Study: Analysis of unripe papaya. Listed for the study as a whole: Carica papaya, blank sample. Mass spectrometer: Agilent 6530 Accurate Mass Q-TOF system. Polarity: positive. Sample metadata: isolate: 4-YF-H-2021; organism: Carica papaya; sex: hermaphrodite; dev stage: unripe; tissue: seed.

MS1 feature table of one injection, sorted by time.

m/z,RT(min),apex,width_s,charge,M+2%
133.067,8.60,1.3e3,3,-,-
348.127,8.60,2.6e3,10,-,-
122.964,8.61,2.1e3,13,-,-
151.949,8.61,2.1e3,23,-,-
232.979,8.61,1.4e3,16,-,-
129.021,8.63,1.3e3,11,-,-
182.979,8.65,1.7e3,6,-,-
223.986,8.66,1.4e3,7,-,-
96.961,8.67,1.5e3,24,-,-
232.980,8.67,1.3e3,4,-,-
182.977,8.70,1.6e3,3,-,-
152.037,8.70,1.4e3,15,-,-
232.977,8.72,1.3e3,7,-,-
122.963,8.76,1.5e3,8,-,-
153.031,8.77,1.3e3,8,-,-
153.948,8.79,1.5e3,29,-,-
149.042,8.81,1.2e3,9,-,-
129.020,8.82,1.3e3,8,-,-
348.126,8.82,1.7e3,4,-,-
247.127,8.82,1.3e3,7,-,-
229.152,8.84,1.4e3,4,-,-
435.020,8.86,1.3e3,3,-,-
463.971,8.86,2.3e3,2,-,-
491.065,8.86,2.1e3,3,-,-
449.010,8.86,1.5e3,1,-,-
860.093,8.86,1.3e3,2,-,-
182.979,8.87,1.2e3,5,-,-
475.051,8.87,2.8e3,10,1,-
352.079,8.88,2.8e3,8,-,-
411.055,8.89,1.3e3,4,-,-
354.059,8.89,1.4e3,1,-,-
463.971,8.90,2.9e3,3,1,30
368.054,8.90,1.3e3,2,-,-
475.046,8.90,2.8e3,3,-,-
492.064,8.91,2.7e3,8,1,-
116.053,8.91,1.3e3,30,-,-
384.015,8.92,2.2e3,10,-,-
763.112,8.92,2.0e3,17,1,-
450.019,8.92,1.8e3,7,-,-
890.048,8.92,1.3e3,18,-,-
314.102,8.92,3.4e3,3,-,-
312.087,8.92,3.4e3,5,-,-
152.048,8.92,1.9e3,6,-,-
450.026,8.92,1.5e3,2,-,-
435.021,8.92,1.4e3,2,-,-
504.999,8.93,3.0e3,16,-,-
859.100,8.93,2.5e3,17,-,-
435.026,8.94,1.5e3,9,-,-
762.119,8.94,2.5e3,5,-,-
874.075,8.95,2.1e3,6,1,-
116.053,8.95,1.3e3,6,-,-
314.104,8.95,3.7e3,12,-,-
491.065,8.95,2.8e3,22,-,-
489.026,8.95,2.7e3,22,-,-
449.007,8.95,1.6e3,8,-,-
143.004,8.95,1.2e3,8,-,-
772.992,8.96,1.4e3,6,1,-
777.090,8.96,1.3e3,7,-,-
171.047,8.96,1.2e3,7,-,-
474.051,8.97,3.2e3,9,-,-
354.058,8.97,1.3e3,5,-,-
135.025,8.97,1.2e3,8,-,-
312.088,8.98,3.7e3,10,-,-
145.047,8.98,1.6e3,17,-,-
860.096,8.99,2.4e3,14,-,-
330.243,8.99,2.3e3,4,-,-
368.052,8.99,1.4e3,16,-,-
411.056,8.99,1.3e3,9,-,-
506.045,8.99,2.4e3,2,-,-
128.949,8.99,1.2e3,2,-,-
231.042,8.99,1.4e3,11,-,-
329.116,9.00,1.3e3,7,-,-
152.049,9.01,2.0e3,18,-,-
474.051,9.01,3.1e3,18,-,-
772.990,9.03,1.3e3,13,-,-
874.071,9.04,1.8e3,8,-,-
117.057,9.04,1.4e3,11,-,-
383.009,9.04,3.7e3,26,-,-
492.063,9.04,2.2e3,13,-,-
506.040,9.05,2.8e3,17,-,-
116.052,9.05,1.6e3,23,-,-
352.078,9.05,2.7e3,19,-,-
384.015,9.05,2.1e3,16,-,-
314.101,9.06,3.3e3,5,-,-
312.087,9.06,3.0e3,10,-,-
330.242,9.06,2.0e3,1,-,-
435.024,9.06,1.4e3,10,-,-
157.998,9.09,1.5e3,3,-,-
149.043,9.10,1.3e3,21,-,-
152.046,9.11,1.5e3,2,-,-
449.011,9.12,1.6e3,2,-,-
126.053,9.12,1.2e3,4,-,-
314.102,9.13,3.2e3,9,-,-
475.048,9.13,2.7e3,19,-,-
330.240,9.14,1.7e3,3,-,-
153.948,9.15,1.2e3,5,-,-
329.112,9.16,1.3e3,18,-,-
126.052,9.16,1.3e3,1,-,-
450.019,9.16,1.4e3,4,-,-
330.242,9.17,1.6e3,4,-,-
